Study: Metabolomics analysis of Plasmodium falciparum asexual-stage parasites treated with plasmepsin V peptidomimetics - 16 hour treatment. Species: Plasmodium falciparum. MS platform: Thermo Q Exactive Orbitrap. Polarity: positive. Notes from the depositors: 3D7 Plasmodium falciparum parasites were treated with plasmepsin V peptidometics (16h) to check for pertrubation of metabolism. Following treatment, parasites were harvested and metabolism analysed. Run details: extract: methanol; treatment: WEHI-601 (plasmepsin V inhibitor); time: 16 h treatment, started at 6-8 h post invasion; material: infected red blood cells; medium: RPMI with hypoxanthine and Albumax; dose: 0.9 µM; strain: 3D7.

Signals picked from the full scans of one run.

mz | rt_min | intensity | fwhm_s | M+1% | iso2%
675.337 | 8.89 | 4.2e4 | 8 | - | -
118.122 | 8.89 | 3.8e4 | 39 | - | -
132.065 | 8.92 | 1.2e5 | 16 | - | -
413.790 | 8.92 | 6.7e4 | 12 | - | -
663.847 | 8.94 | 1.5e5 | 108 | - | -
383.120 | 8.94 | 5.5e4 | 13 | - | -
190.107 | 8.94 | 5.4e4 | 35 | - | -
789.616 | 8.94 | 5.2e4 | 14 | - | -
784.576 | 8.94 | 3.6e4 | 5 | - | -
161.096 | 8.95 | 1.2e5 | 83 | - | -
166.975 | 8.95 | 6.7e4 | 27 | - | -
223.096 | 8.97 | 1.7e5 | 129 | 8 | -
361.139 | 8.97 | 1.5e5 | 13 | 25 | -
100.112 | 8.97 | 1.2e5 | 4 | - | -
414.234 | 8.97 | 9.0e4 | 20 | - | -
212.033 | 8.97 | 8.6e4 | 18 | - | -
906.773 | 8.97 | 7.6e4 | 38 | - | -
1041.763 | 8.97 | 6.6e4 | 32 | - | -
222.112 | 8.97 | 6.2e4 | 8 | - | -
340.315 | 8.97 | 5.9e4 | 27 | - | -
762.593 | 8.97 | 5.4e4 | 11 | - | -
212.058 | 8.97 | 4.8e4 | 6 | - | -
636.792 | 8.97 | 4.6e4 | 17 | - | -
832.309 | 8.97 | 4.4e4 | 13 | - | -
760.790 | 8.97 | 4.3e4 | 7 | - | -
495.882 | 8.99 | 5.0e4 | 21 | - | -
475.873 | 8.99 | 4.4e4 | 11 | - | -
365.206 | 8.99 | 3.9e4 | 30 | - | -
85.028 | 8.99 | 3.7e4 | 4 | - | -
231.134 | 8.99 | 3.6e4 | 8 | - | -
346.089 | 9.00 | 1.1e5 | 17 | - | -
853.792 | 9.00 | 1.0e5 | 67 | - | -
1147.729 | 9.00 | 5.3e4 | 8 | - | -
698.790 | 9.00 | 4.7e4 | 10 | - | -
151.032 | 9.00 | 3.8e4 | 9 | - | -
168.123 | 9.02 | 3.7e4 | 8 | - | -
146.117 | 9.03 | 5.6e4 | 6 | - | -
927.783 | 9.03 | 4.6e4 | 14 | - | -
317.172 | 9.03 | 4.6e4 | 8 | - | -
453.409 | 9.05 | 6.1e4 | 7 | - | -
212.116 | 9.05 | 4.6e4 | 6 | - | -
274.122 | 9.05 | 4.5e4 | 11 | - | -
822.792 | 9.07 | 1.1e5 | 88 | - | -
218.110 | 9.07 | 7.6e4 | 21 | - | -
128.070 | 9.07 | 4.9e4 | 17 | - | -
340.203 | 9.07 | 4.7e4 | 18 | - | -
685.828 | 9.08 | 1.2e5 | 46 | - | -
1158.718 | 9.08 | 5.1e4 | 15 | - | -
843.802 | 9.08 | 4.1e4 | 11 | - | -
928.754 | 9.08 | 3.8e4 | 4 | - | -
1074.734 | 9.10 | 8.3e4 | 15 | - | -
252.133 | 9.10 | 7.0e4 | 14 | - | -
146.081 | 9.10 | 4.0e4 | 27 | - | -
227.131 | 9.10 | 3.8e4 | 9 | - | -
1178.728 | 9.11 | 7.4e4 | 10 | - | -
592.801 | 9.11 | 5.6e4 | 10 | - | -
539.846 | 9.11 | 4.7e4 | 18 | - | -
194.045 | 9.13 | 7.7e4 | 26 | - | -
1262.707 | 9.13 | 6.0e4 | 10 | - | -
218.116 | 9.13 | 4.6e4 | 8 | - | -
748.328 | 9.13 | 4.1e4 | 28 | - | -
959.757 | 9.13 | 3.6e4 | 14 | - | -
302.565 | 9.14 | 5.5e4 | 12 | - | -
255.145 | 9.14 | 5.0e4 | 8 | - | -
326.280 | 9.14 | 3.7e4 | 20 | - | -
1125.747 | 9.16 | 4.6e4 | 17 | - | -
969.277 | 9.16 | 3.8e4 | 6 | - | -
837.677 | 9.16 | 3.7e4 | 11 | - | -
747.828 | 9.18 | 2.1e5 | 33 | - | -
727.818 | 9.18 | 1.0e5 | 18 | - | -
1001.743 | 9.18 | 5.1e4 | 3 | - | -
706.339 | 9.18 | 3.7e4 | 3 | - | -
842.800 | 9.19 | 2.1e5 | 102 | - | -
413.858 | 9.19 | 1.3e5 | 55 | - | -
873.801 | 9.19 | 1.2e5 | 106 | - | -
195.122 | 9.19 | 1.0e5 | 118 | - | -
462.850 | 9.19 | 7.8e4 | 27 | - | -
506.873 | 9.19 | 5.8e4 | 8 | - | -
230.248 | 9.19 | 4.5e4 | 7 | - | -
698.543 | 9.19 | 3.7e4 | 11 | - | -
217.180 | 9.19 | 3.5e4 | 10 | - | -
758.819 | 9.21 | 1.9e5 | 97 | 10 | -
173.080 | 9.21 | 5.1e4 | 7 | - | -
885.293 | 9.21 | 4.7e4 | 7 | - | -
854.291 | 9.21 | 4.1e4 | 8 | - | -
1242.699 | 9.21 | 3.8e4 | 18 | - | -
1011.265 | 9.22 | 6.1e4 | 9 | - | -
811.801 | 9.24 | 9.0e4 | 20 | - | -
790.319 | 9.24 | 4.5e4 | 19 | - | -
517.865 | 9.24 | 4.5e4 | 21 | - | -
95.060 | 9.24 | 4.5e4 | 6 | - | -
196.105 | 9.24 | 3.9e4 | 10 | - | -
245.061 | 9.24 | 3.7e4 | 8 | - | -
298.151 | 9.26 | 7.3e4 | 10 | - | -
185.042 | 9.26 | 5.8e4 | 8 | - | -
801.311 | 9.26 | 5.7e4 | 10 | - | -
340.191 | 9.27 | 9.1e4 | 3 | 48 | -
1063.746 | 9.27 | 7.3e4 | 10 | - | -
128.957 | 9.27 | 6.6e4 | 9 | - | -
227.138 | 9.27 | 6.3e4 | 7 | - | -
413.148 | 9.27 | 5.9e4 | 11 | - | -
669.436 | 9.27 | 5.0e4 | 4 | - | -
163.133 | 9.27 | 4.4e4 | 14 | - | -
817.705 | 9.27 | 4.0e4 | 10 | - | -
294.206 | 9.27 | 3.9e4 | 23 | - | -
717.330 | 9.27 | 3.7e4 | 8 | - | -
183.065 | 9.27 | 3.7e4 | 10 | - | -
100.112 | 9.29 | 9.9e4 | 37 | - | -
664.348 | 9.29 | 5.3e4 | 9 | - | -
759.319 | 9.29 | 5.0e4 | 10 | - | -
258.279 | 9.30 | 1.4e5 | 51 | - | -
453.277 | 9.30 | 6.8e4 | 39 | - | -
466.842 | 9.30 | 6.4e4 | 20 | - | -
864.783 | 9.30 | 5.7e4 | 18 | - | -
128.971 | 9.30 | 5.5e4 | 6 | - | -
1095.745 | 9.30 | 4.1e4 | 17 | - | -
146.165 | 9.30 | 3.6e4 | 40 | - | -
183.102 | 9.30 | 3.6e4 | 6 | - | -
780.800 | 9.32 | 7.3e4 | 13 | - | -
1041.764 | 9.32 | 6.9e4 | 15 | - | -
340.177 | 9.33 | 6.8e4 | 6 | - | -
843.798 | 9.33 | 4.4e4 | 8 | - | -
227.131 | 9.33 | 4.1e4 | 4 | - | -
373.233 | 9.35 | 1.9e5 | 40 | 30 | -
210.133 | 9.35 | 1.6e5 | 15 | - | -
979.766 | 9.35 | 1.0e5 | 6 | - | -
340.203 | 9.35 | 5.6e4 | 4 | - | -
1011.764 | 9.35 | 4.4e4 | 11 | - | -
172.133 | 9.35 | 3.6e4 | 4 | - | -
114.066 | 9.37 | 2.0e5 | 12 | - | -
340.327 | 9.37 | 9.1e4 | 5 | 48 | -
895.783 | 9.37 | 9.0e4 | 46 | - | -
212.129 | 9.37 | 8.1e4 | 6 | - | -
453.448 | 9.37 | 6.4e4 | 6 | - | -
227.212 | 9.37 | 6.2e4 | 5 | - | -
227.152 | 9.37 | 5.4e4 | 32 | - | -
299.712 | 9.37 | 4.2e4 | 5 | - | -
996.767 | 9.37 | 4.2e4 | 13 | - | -
142.086 | 9.37 | 4.1e4 | 10 | - | -
539.846 | 9.37 | 3.7e4 | 9 | - | -
831.810 | 9.38 | 1.6e5 | 103 | - | -
643.837 | 9.38 | 1.1e5 | 18 | - | -
199.169 | 9.38 | 5.5e4 | 5 | - | -
1083.754 | 9.38 | 4.9e4 | 25 | - | -
342.265 | 9.38 | 4.9e4 | 15 | - | -
269.194 | 9.38 | 4.2e4 | 12 | - | -
343.197 | 9.40 | 2.0e5 | 23 | 20 | -
1231.712 | 9.40 | 4.0e4 | 8 | - | -
885.294 | 9.40 | 3.9e4 | 7 | - | -
717.830 | 9.40 | 3.8e4 | 14 | - | -
326.280 | 9.40 | 3.6e4 | 5 | - | -
759.320 | 9.41 | 6.0e4 | 4 | - | -
250.188 | 9.41 | 5.6e4 | 30 | - | -
837.676 | 9.41 | 4.0e4 | 5 | - | -
234.133 | 9.43 | 2.2e5 | 140 | - | -
104.070 | 9.45 | 9.0e4 | 45 | - | -
212.079 | 9.45 | 6.7e4 | 8 | - | -
177.091 | 9.45 | 6.2e4 | 10 | - | -
215.094 | 9.45 | 6.0e4 | 8 | - | -
162.076 | 9.45 | 5.7e4 | 22 | - | -
88.076 | 9.45 | 4.9e4 | 8 | - | -
212.116 | 9.45 | 4.8e4 | 10 | - | -
387.248 | 9.45 | 4.1e4 | 12 | - | -
183.065 | 9.45 | 3.6e4 | 14 | - | -
158.117 | 9.46 | 1.2e5 | 16 | - | -
235.081 | 9.46 | 1.0e5 | 11 | - | -
696.819 | 9.46 | 5.1e4 | 7 | - | -
192.123 | 9.46 | 4.7e4 | 9 | - | -
131.118 | 9.46 | 4.1e4 | 5 | - | -
215.128 | 9.46 | 4.0e4 | 11 | - | -
804.876 | 9.46 | 3.7e4 | 14 | - | -
200.128 | 9.48 | 2.2e5 | 16 | - | -
462.348 | 9.48 | 1.2e5 | 32 | - | -
413.790 | 9.48 | 6.1e4 | 7 | - | -
212.122 | 9.48 | 6.1e4 | 9 | - | -
801.309 | 9.48 | 5.3e4 | 5 | - | -
789.616 | 9.48 | 4.9e4 | 11 | - | -
225.098 | 9.49 | 2.4e5 | 17 | - | -
811.801 | 9.49 | 7.4e4 | 5 | - | -
114.055 | 9.49 | 5.9e4 | 10 | - | -
188.031 | 9.51 | 4.3e4 | 10 | - | -
239.153 | 9.53 | 8.0e4 | 8 | - | -
239.066 | 9.53 | 6.2e4 | 6 | - | -
365.207 | 9.53 | 4.8e4 | 8 | - | -
212.074 | 9.54 | 8.7e4 | 32 | - | -
236.073 | 9.54 | 7.4e4 | 25 | - | -
462.850 | 9.54 | 5.9e4 | 14 | - | -
148.039 | 9.54 | 5.2e4 | 7 | - | -
175.119 | 9.54 | 4.4e4 | 6 | - | -
186.123 | 9.56 | 9.2e4 | 95 | - | -
235.689 | 9.56 | 6.1e4 | 8 | - | -
173.081 | 9.56 | 6.0e4 | 7 | - | -
99.091 | 9.56 | 5.5e4 | 8 | - | -
357.282 | 9.57 | 7.3e4 | 6 | - | -
709.902 | 9.59 | 5.8e4 | 11 | - | -
360.255 | 9.59 | 5.3e4 | 16 | - | -
172.116 | 9.59 | 4.7e4 | 9 | - | -
226.180 | 9.61 | 5.8e4 | 14 | - | -
174.076 | 9.61 | 4.6e4 | 13 | - | -
347.123 | 9.62 | 1.3e5 | 11 | - | -
219.097 | 9.62 | 1.3e5 | 10 | - | -
88.076 | 9.62 | 6.9e4 | 4 | - | -
751.894 | 9.62 | 5.3e4 | 14 | - | -
470.922 | 9.64 | 5.5e4 | 10 | - | -
235.080 | 9.65 | 1.1e5 | 11 | - | -
678.904 | 9.65 | 7.1e4 | 15 | - | -
188.068 | 9.67 | 4.0e5 | 17 | - | -
100.112 | 9.67 | 9.4e4 | 6 | - | -
1014.832 | 9.67 | 6.3e4 | 7 | - | -
241.082 | 9.67 | 3.6e4 | 11 | - | -
762.884 | 9.68 | 9.7e4 | 6 | - | -
316.014 | 9.70 | 8.5e4 | 10 | - | -
156.077 | 9.70 | 5.4e4 | 9 | - | -
793.885 | 9.72 | 8.2e4 | 10 | - | -
451.196 | 9.73 | 3.6e4 | 5 | - | -
404.184 | 9.75 | 3.3e5 | 14 | 14 | -
210.050 | 9.75 | 1.7e5 | 10 | - | -
192.138 | 9.75 | 1.5e5 | 153 | 23 | -
239.052 | 9.75 | 3.7e4 | 6 | - | -
100.112 | 9.76 | 1.0e5 | 12 | - | -
413.790 | 9.76 | 9.0e4 | 9 | - | -
244.111 | 9.78 | 2.7e5 | 14 | - | -
816.700 | 9.78 | 1.3e5 | 4 | - | -
452.360 | 9.78 | 6.2e4 | 7 | - | -
131.118 | 9.78 | 5.7e4 | 8 | - | -
451.007 | 9.78 | 4.3e4 | 9 | - | -
250.042 | 9.79 | 1.8e5 | 14 | - | -
121.084 | 9.79 | 1.2e5 | 4 | - | -
239.146 | 9.81 | 3.2e5 | 6 | - | -
137.085 | 9.82 | 3.1e5 | 11 | - | -
110.035 | 9.82 | 2.5e5 | 12 | - | -
239.059 | 9.82 | 2.3e5 | 7 | - | -
235.117 | 9.82 | 1.2e5 | 11 | - | -
160.024 | 9.84 | 2.7e5 | 18 | - | -
197.078 | 9.87 | 1.6e5 | 10 | - | -
286.973 | 9.87 | 9.2e4 | 7 | - | -
137.090 | 9.89 | 3.1e5 | 12 | - | -
200.128 | 9.89 | 2.2e5 | 14 | - | -
441.089 | 9.89 | 8.1e4 | 6 | - | -
348.974 | 9.89 | 7.1e4 | 7 | - | -
352.253 | 9.90 | 2.4e5 | 6 | - | -
419.107 | 9.90 | 1.5e5 | 8 | - | -
168.076 | 9.90 | 6.3e4 | 10 | - | -
399.123 | 9.92 | 1.7e5 | 11 | - | -
473.016 | 9.92 | 1.5e5 | 8 | - | -
88.075 | 9.92 | 9.1e4 | 17 | - | -
137.066 | 9.93 | 3.7e5 | 6 | - | -
137.006 | 9.93 | 2.9e5 | 11 | - | -
175.001 | 9.93 | 1.8e5 | 13 | - | -
227.677 | 9.93 | 1.8e5 | 17 | - | -
358.918 | 9.93 | 1.6e5 | 3 | - | -
494.998 | 9.93 | 6.4e4 | 7 | - | -
285.065 | 9.95 | 7.4e4 | 8 | - | -
235.074 | 9.97 | 1.9e5 | 9 | - | -
697.537 | 9.97 | 1.8e5 | 10 | - | -
329.181 | 9.97 | 1.6e5 | 11 | - | -
137.021 | 9.97 | 1.3e5 | 9 | - | -
245.186 | 9.97 | 7.8e4 | 22 | - | -
349.766 | 9.98 | 2.2e5 | 8 | - | -
402.881 | 9.98 | 6.1e4 | 7 | - | -
239.206 | 10.01 | 2.4e5 | 8 | - | -
411.015 | 10.03 | 1.6e5 | 19 | - | -
277.230 | 10.04 | 2.0e5 | 9 | - | -
649.113 | 10.04 | 8.1e4 | 11 | - | -
535.016 | 10.06 | 2.1e5 | 11 | - | -
194.084 | 10.06 | 1.6e5 | 16 | - | -
362.241 | 10.06 | 1.5e5 | 7 | - | -
249.184 | 10.07 | 3.6e5 | 159 | - | -
451.034 | 10.07 | 2.0e5 | 10 | - | -
299.137 | 10.07 | 1.6e5 | 13 | - | -
195.102 | 10.09 | 3.0e5 | 10 | - | -
279.098 | 10.09 | 9.9e4 | 19 | - | -
152.032 | 10.09 | 9.7e4 | 9 | - | -
285.166 | 10.10 | 1.9e5 | 5 | - | -
261.059 | 10.12 | 3.0e5 | 14 | - | -
235.080 | 10.12 | 2.6e5 | 6 | - | -
179.106 | 10.12 | 2.4e5 | 12 | - | -
88.076 | 10.12 | 2.3e5 | 11 | - | -
452.191 | 10.12 | 9.3e4 | 8 | - | -
472.375 | 10.12 | 8.5e4 | 16 | - | -
702.980 | 10.14 | 1.9e5 | 11 | - | -
104.070 | 10.15 | 6.1e4 | 8 | - | -
252.144 | 10.17 | 1.9e5 | 6 | - | -
305.052 | 10.18 | 9.3e4 | 16 | - | -
356.279 | 10.20 | 3.6e5 | 166 | - | -
302.114 | 10.20 | 3.5e5 | 23 | - | -
510.177 | 10.20 | 1.7e5 | 6 | - | -
229.154 | 10.20 | 1.1e5 | 12 | - | -
390.129 | 10.21 | 3.2e5 | 6 | - | -
85.028 | 10.21 | 2.5e5 | 6 | - | -
214.100 | 10.23 | 1.8e5 | 9 | - | -
373.231 | 10.23 | 1.1e5 | 7 | - | -
711.113 | 10.23 | 7.7e4 | 6 | - | -
248.149 | 10.24 | 2.2e5 | 6 | - | -
261.142 | 10.24 | 1.8e5 | 6 | - | -
88.075 | 10.26 | 2.7e5 | 8 | - | -
221.092 | 10.27 | 3.1e5 | 10 | - | -
85.028 | 10.29 | 3.4e5 | 10 | - | -
627.130 | 10.29 | 3.0e5 | 9 | - | -
239.045 | 10.29 | 2.3e5 | 6 | - | -
216.058 | 10.29 | 2.3e5 | 11 | - | -
441.253 | 10.32 | 2.7e5 | 8 | - | -
565.132 | 10.32 | 1.6e5 | 6 | - | -
342.168 | 10.34 | 3.0e5 | 13 | - | -
391.284 | 10.35 | 3.6e5 | 16 | - | -
285.166 | 10.35 | 1.9e5 | 11 | - | -
92.044 | 10.37 | 1.0e5 | 9 | - | -
292.133 | 10.43 | 2.4e5 | 11 | - | -
792.238 | 10.43 | 2.2e5 | 6 | - | -
243.105 | 10.44 | 2.7e5 | 14 | - | -
465.274 | 10.44 | 2.6e5 | 17 | - | -
92.044 | 10.47 | 1.6e5 | 10 | - | -
523.166 | 10.49 | 3.0e5 | 22 | - | -
710.271 | 10.50 | 2.0e5 | 16 | - | -
108.372 | 10.50 | 1.8e5 | 8 | - | -
741.281 | 10.55 | 3.2e5 | 13 | - | -
113.107 | 10.55 | 2.3e5 | 20 | - | -
771.256 | 10.56 | 3.5e5 | 7 | - | -
900.294 | 10.61 | 4.2e5 | 5 | - | -
532.158 | 10.64 | 3.5e5 | 4 | - | -
372.198 | 10.66 | 3.9e5 | 9 | - | -
702.495 | 10.66 | 2.5e5 | 8 | - | -
88.076 | 10.67 | 3.2e5 | 5 | - | -
627.131 | 10.67 | 3.0e5 | 4 | - | -
100.112 | 10.67 | 8.7e4 | 6 | - | -
118.075 | 10.70 | 3.8e5 | 8 | - | -
389.033 | 10.70 | 3.4e5 | 8 | - | -
349.264 | 10.72 | 2.8e5 | 19 | - | -
261.144 | 10.72 | 1.2e5 | 19 | - | -
137.046 | 10.73 | 2.9e5 | 25 | - | -
411.015 | 10.73 | 1.3e5 | 6 | - | -
148.060 | 10.75 | 2.7e5 | 12 | - | -
140.068 | 10.75 | 2.1e5 | 8 | - | -
476.328 | 10.75 | 2.1e5 | 22 | - | -
702.978 | 10.75 | 1.2e5 | 7 | - | -
276.155 | 10.75 | 4.1e4 | 9 | - | -
235.165 | 10.76 | 3.4e5 | 8 | - | -
119.083 | 10.76 | 3.1e5 | 12 | - | -
257.147 | 10.76 | 2.0e5 | 6 | - | -
277.229 | 10.76 | 1.8e5 | 21 | - | -
436.146 | 10.76 | 1.2e5 | 7 | - | -
358.269 | 10.76 | 1.1e5 | 5 | - | -
132.088 | 10.76 | 9.9e4 | 11 | - | -
352.252 | 10.78 | 9.7e4 | 7 | - | -
118.103 | 10.80 | 2.9e5 | 7 | - | -
130.050 | 10.80 | 9.6e4 | 9 | - | -
814.686 | 10.80 | 6.0e4 | 11 | - | -
216.058 | 10.81 | 3.3e5 | 12 | - | -
118.118 | 10.81 | 2.4e5 | 9 | - | -
176.066 | 10.81 | 1.5e5 | 11 | - | -
595.977 | 10.81 | 1.2e5 | 11 | - | -
329.142 | 10.81 | 4.1e4 | 7 | - | -
681.516 | 10.83 | 2.8e5 | 58 | - | -
159.149 | 10.83 | 2.7e5 | 21 | - | -
343.189 | 10.83 | 2.5e5 | 10 | - | -
282.030 | 10.83 | 1.8e5 | 12 | - | -
815.696 | 10.83 | 1.5e5 | 22 | - | -
322.022 | 10.83 | 1.3e5 | 13 | - | -
387.994 | 10.83 | 1.2e5 | 13 | - | -
276.101 | 10.84 | 2.5e5 | 13 | - | -
263.196 | 10.84 | 1.7e5 | 6 | - | -
813.681 | 10.84 | 1.3e5 | 17 | - | -
118.055 | 10.84 | 1.2e5 | 7 | - | -
285.178 | 10.84 | 1.2e5 | 7 | - | -
349.766 | 10.84 | 1.2e5 | 23 | - | -
297.144 | 10.84 | 1.1e5 | 6 | - | -
344.030 | 10.84 | 9.9e4 | 7 | - | -
449.995 | 10.84 | 7.9e4 | 6 | - | -
366.011 | 10.84 | 7.7e4 | 7 | - | -
132.094 | 10.86 | 1.7e5 | 9 | - | -
132.084 | 10.86 | 1.0e5 | 13 | - | -
493.957 | 10.86 | 8.5e4 | 11 | - | -
133.099 | 10.86 | 7.9e4 | 9 | - | -
679.570 | 10.86 | 5.2e4 | 7 | - | -
260.124 | 10.88 | 1.2e5 | 17 | - | -
171.149 | 10.88 | 1.1e5 | 22 | - | -
427.986 | 10.88 | 9.1e4 | 8 | - | -
690.947 | 10.88 | 9.0e4 | 10 | - | -
343.306 | 10.89 | 1.4e5 | 10 | - | -
132.121 | 10.89 | 5.9e4 | 7 | - | -
139.050 | 10.89 | 5.3e4 | 14 | - | -
648.959 | 10.89 | 3.8e4 | 5 | - | -
227.114 | 10.91 | 1.5e5 | 16 | - | -
212.116 | 10.91 | 1.4e5 | 75 | - | -
245.186 | 10.91 | 1.1e5 | 16 | - | -
318.166 | 10.91 | 1.0e5 | 11 | - | -
184.072 | 10.91 | 9.7e4 | 10 | - | -
212.062 | 10.91 | 9.0e4 | 10 | - | -
417.420 | 10.91 | 7.8e4 | 7 | - | -
327.008 | 10.91 | 7.4e4 | 7 | - | -
144.982 | 10.92 | 2.7e5 | 174 | - | -
384.187 | 10.92 | 2.3e5 | 15 | - | -
279.158 | 10.92 | 1.9e5 | 211 | - | -
146.980 | 10.92 | 1.4e5 | 34 | - | -
214.082 | 10.92 | 1.3e5 | 14 | - | -
250.118 | 10.92 | 1.2e5 | 76 | - | -
249.157 | 10.92 | 8.9e4 | 7 | - | -
511.995 | 10.92 | 6.5e4 | 9 | - | -
319.895 | 10.92 | 4.3e4 | 10 | - | -
100.112 | 10.94 | 1.1e5 | 66 | - | -
